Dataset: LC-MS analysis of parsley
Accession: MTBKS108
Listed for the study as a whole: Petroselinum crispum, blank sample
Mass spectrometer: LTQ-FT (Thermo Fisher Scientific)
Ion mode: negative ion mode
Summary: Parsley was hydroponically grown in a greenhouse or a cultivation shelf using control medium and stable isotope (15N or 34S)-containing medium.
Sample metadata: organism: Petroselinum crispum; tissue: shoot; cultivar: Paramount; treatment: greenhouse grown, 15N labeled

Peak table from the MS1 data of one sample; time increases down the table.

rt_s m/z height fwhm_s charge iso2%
4767 397.1354 4.1e4 27 1 -
4767 1353.7645 2.3e4 18 1 -
4767 689.3515 2.2e4 27 1 41
4767 717.3698 1.5e4 22 1 -
4767 716.3710 1.3e4 27 - -
4767 767.3677 1.2e4 24 - -
4767 415.1457 1.2e4 27 - -
4767 783.3397 1.0e4 24 1 -
4772 1131.6585 6.3e4 21 1 23
4779 955.5576 4.7e4 20 1 14
4779 279.2332 4.7e4 25 1 -
4779 476.2786 2.5e4 25 - -
4779 545.2628 1.0e4 25 1 -
4783 483.2732 3.5e4 118 1 -
4798 853.4208 4.8e4 26 1 15
4819 725.2240 1.2e4 22 1 -
4831 505.3065 6.5e4 30 1 -
4831 564.3305 2.3e4 30 - -
4831 1085.6590 1.9e4 24 - -
4831 279.2334 1.1e4 30 1 -
4861 485.2825 9.9e4 201 1 6
4861 527.3125 2.6e4 33 1 -
4867 513.3071 8.9e4 28 1 7
4867 277.2176 4.2e4 28 1 -
4867 549.2841 1.5e4 33 1 34
4867 1073.6249 1.2e4 22 1 -
4876 699.3804 1.3e5 26 1 9
4876 653.3752 4.8e4 26 1 9
4893 739.2407 1.1e4 22 1 -
4904 931.4896 1.1e4 22 1 -
4910 453.2746 1.4e4 36 1 -
4910 725.2226 1.2e4 26 1 -
4914 725.3992 1.0e4 20 - -
4919 505.3064 1.4e5 31 1 5
4919 1085.6570 7.7e4 19 1 19
4919 564.3304 4.6e4 31 - -
4919 633.3156 1.5e4 25 1 -
4919 747.4055 1.5e4 25 - -
4919 555.2987 1.4e4 25 1 41
4919 649.2902 1.0e4 31 - -
